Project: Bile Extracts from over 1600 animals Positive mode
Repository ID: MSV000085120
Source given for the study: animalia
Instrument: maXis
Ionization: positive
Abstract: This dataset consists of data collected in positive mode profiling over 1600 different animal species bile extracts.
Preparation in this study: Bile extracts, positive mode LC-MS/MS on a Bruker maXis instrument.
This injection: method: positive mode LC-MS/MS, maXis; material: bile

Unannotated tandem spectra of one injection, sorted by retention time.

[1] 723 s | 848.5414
146.9808 703
164.9927 38
465.2354 41
575.5030 210
576.5049 92
577.5206 29
597.3647 40
597.4860 617
598.4875 240
599.4963 71
721.3368 38
721.4783 633
722.4821 275
723.4863 100
780.5526 999
781.5569 489
782.5580 143
783.5763 30

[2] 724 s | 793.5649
146.9825 547
184.0731 999
185.0786 115
597.4838 280
598.4742 147
599.4859 77
621.4931 134
623.5038 163
721.4783 291
722.4785 98
733.4819 85
745.4859 152
746.4724 85
747.4979 165
748.4979 92
780.5452 712
781.5588 380
782.5605 129

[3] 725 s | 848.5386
146.9816 700
164.9940 49
184.0743 29
465.2387 56
575.4178 33
575.5006 202
576.5038 89
597.4843 543
598.4874 262
599.4886 80
721.4753 570
722.4844 254
723.4843 80
780.4166 70
780.5508 999
781.5552 511
782.5586 140
783.5580 38

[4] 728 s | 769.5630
146.9811 90
164.9947 10
184.0728 999
185.0750 54
575.4992 25
576.5081 11
597.4825 86
598.4850 29
721.3823 15
721.4747 117
722.4799 43
723.4866 20
758.5687 153
759.5695 76
760.5784 23
766.5319 17
767.5449 17

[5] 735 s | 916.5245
146.9804 367
164.9904 30
226.9499 22
465.2352 20
575.4993 134
576.5003 53
597.4819 357
598.4879 174
599.4919 31
721.4754 419
722.4766 203
723.4882 65
780.3498 34
780.5485 999
781.5535 454
782.5596 144
783.5400 20
848.5376 18

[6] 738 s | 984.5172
146.9813 171
184.0722 48
226.9501 51
299.0590 24
575.4968 61
576.5014 31
597.4838 211
598.4927 79
599.4825 25
721.4794 279
722.4831 122
723.4678 26
780.5533 999
781.4329 32
781.5549 482
782.5551 109
783.5746 24
848.5436 49

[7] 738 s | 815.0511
146.9809 254
184.0731 556
185.0750 52
207.9976 75
226.9510 75
575.4969 52
597.4862 248
598.4842 75
721.4760 253
722.4810 150
723.4945 41
780.4238 59
780.5529 999
781.5571 512
782.5548 154
783.5731 41
811.6090 77
812.6166 62

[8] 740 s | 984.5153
146.9830 330
184.0744 72
226.9513 88
575.5005 57
576.5198 46
597.4106 74
597.4835 373
598.4898 79
599.4862 49
721.4747 413
722.4867 215
780.3703 52
780.4318 154
780.5476 999
781.5581 570
782.5441 109
848.4499 47
848.5344 63

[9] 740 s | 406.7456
125.0003 233
163.0158 451
174.9896 154
181.0259 185
184.0741 417
185.0131 96
189.0072 253
191.0005 103
203.0225 102
225.0405 123
255.0686 103
333.1487 306
334.1614 193
335.1642 999
336.1676 177
337.1674 114
351.1580 113
353.1768 154

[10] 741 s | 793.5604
146.9795 331
184.0725 999
185.0758 69
478.3273 61
502.3369 59
575.5058 71
597.4832 112
598.4933 78
605.5525 184
606.5513 99
621.4823 65
623.5059 89
721.4729 180
737.4548 59
745.4745 69
747.4867 92
780.5477 397
781.5553 240

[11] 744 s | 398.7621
124.9978 55
163.0152 105
181.0257 31
184.0733 59
216.9753 19
239.2353 15
295.1941 16
313.2037 26
319.1909 131
320.1931 34
331.2121 94
337.2033 999
338.2093 186
339.2111 38
341.1977 15
355.2145 133
356.2191 32
360.2186 38

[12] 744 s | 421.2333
125.0023 143
146.9836 510
163.0163 398
174.9875 146
181.0236 208
184.0724 504
189.0087 228
203.0209 165
203.0439 242
221.0527 728
321.1444 999
333.1513 143
335.1633 322
336.1618 139
337.2032 512
353.1664 119
355.1965 164
421.2318 979

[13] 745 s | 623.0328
168.0040 58
184.0733 187
269.9355 87
290.9323 82
331.9532 154
351.9558 79
393.9646 204
413.9804 144
415.9658 140
455.9880 265
475.9874 178
477.9889 389
478.9831 74
540.0081 948
541.0104 177
558.0206 346
559.0142 79
623.0346 999

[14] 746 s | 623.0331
289.9426 116
331.9530 115
351.9610 70
352.9478 48
353.9509 74
393.9695 184
395.9753 50
413.9738 135
415.9728 170
416.9566 68
455.9873 230
457.9839 82
475.9925 258
477.9859 409
540.0081 999
541.0060 147
558.0176 383
623.0292 980

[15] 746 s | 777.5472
146.9817 780
164.9908 57
184.0723 384
465.2331 50
478.3278 132
479.3383 45
502.2514 29
502.3320 177
503.3286 57
524.3193 29
575.4199 42
575.5046 382
576.5078 115
597.3339 46
597.4849 999
598.4849 230
721.4788 978
722.4824 311

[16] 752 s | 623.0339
125.9915 65
269.9323 57
289.9399 64
331.9564 133
351.9549 71
353.9613 53
393.9695 204
411.9760 52
413.9763 149
415.9682 131
455.9872 199
457.9755 60
475.9940 196
477.9876 435
540.0042 999
541.0084 122
558.0163 340
623.0308 957

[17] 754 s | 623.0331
125.9917 68
247.9323 62
287.9483 59
289.9381 89
331.9541 112
351.9581 110
353.9577 73
393.9698 278
413.9757 153
415.9745 147
455.9877 200
457.9850 78
475.9944 247
477.9892 468
540.0060 985
541.0046 128
558.0150 339
623.0327 999

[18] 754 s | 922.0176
104.0975 32
184.0697 75
213.1634 30
301.1372 169
302.1392 89
319.1461 28
421.2363 36
478.3312 28
478.3960 31
502.3165 38
536.3442 27
618.3150 31
665.4469 27
677.9555 38
780.5720 33
789.9761 49
839.2695 28
922.0161 999

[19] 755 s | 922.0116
95.0752 27
133.1024 26
134.9965 22
159.0127 23
184.0669 28
277.1918 22
301.0982 46
301.1420 108
302.1434 70
421.2406 23
503.1161 28
565.9507 28
644.0043 27
729.3765 21
789.9766 39
790.9939 22
913.9650 33
922.0095 999

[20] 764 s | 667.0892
135.0046 46
160.9832 44
171.0004 46
321.1581 61
361.9921 40
421.2294 45
457.9658 43
475.9719 45
497.2314 46
502.8547 42
539.9615 52
540.0050 140
621.7600 38
621.8849 110
622.0331 999
623.0188 105
624.0354 38

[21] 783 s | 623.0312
269.9377 58
289.9453 56
331.9539 135
351.9597 102
353.9523 45
373.9650 46
393.9704 217
413.9775 157
415.9725 151
455.9868 207
457.9786 67
475.9941 230
477.9897 414
478.9931 44
540.0058 999
541.0082 104
558.0174 321
623.0312 930

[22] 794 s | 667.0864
327.0759 40
331.2104 31
342.9492 27
387.8173 27
411.0443 29
475.9922 40
523.1097 30
540.0050 139
558.0205 46
602.0425 28
622.0234 999
622.8795 42
622.9146 31
623.0221 114
624.0187 46

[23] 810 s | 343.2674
152.0585 51
153.0702 77
169.0602 34
171.0757 38
175.0183 35
215.0258 76
228.0952 46
233.0052 34
233.0378 206
242.9953 33
251.0486 164
274.0710 29
309.0642 55
327.0175 56
327.0764 999
328.0491 37
328.0805 199
331.2269 35

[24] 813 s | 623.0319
287.9456 47
289.9432 72
331.9521 135
351.9614 78
353.9548 54
393.9691 241
395.9699 49
413.9739 156
415.9732 151
455.9891 219
457.9879 68
475.9933 256
477.9899 364
478.9861 54
540.0057 999
541.0080 114
558.0161 325
623.0311 954

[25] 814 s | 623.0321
289.9435 82
331.9548 133
351.9586 102
353.9544 53
373.9626 50
393.9691 232
413.9741 151
415.9715 129
455.9873 209
457.9853 55
475.9939 229
477.9893 408
478.9876 46
540.0052 999
541.0127 140
558.0153 311
559.0200 51
623.0321 949

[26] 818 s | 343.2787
109.1053 31
139.1086 32
152.0632 61
153.0679 156
154.0699 29
173.1363 36
201.0199 31
215.0178 31
228.0920 30
229.0965 105
232.9879 30
233.0362 243
234.0455 68
251.0516 162
259.0790 29
327.0768 999
328.0783 185
331.2105 42

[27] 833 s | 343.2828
119.0833 62
133.8936 44
152.0580 113
153.0690 291
154.0772 82
173.1111 57
227.0884 42
228.0900 140
229.0830 48
229.1044 58
233.0311 323
234.0252 61
251.0469 176
327.0051 75
327.0763 999
328.0814 220
331.1975 43
341.2773 43
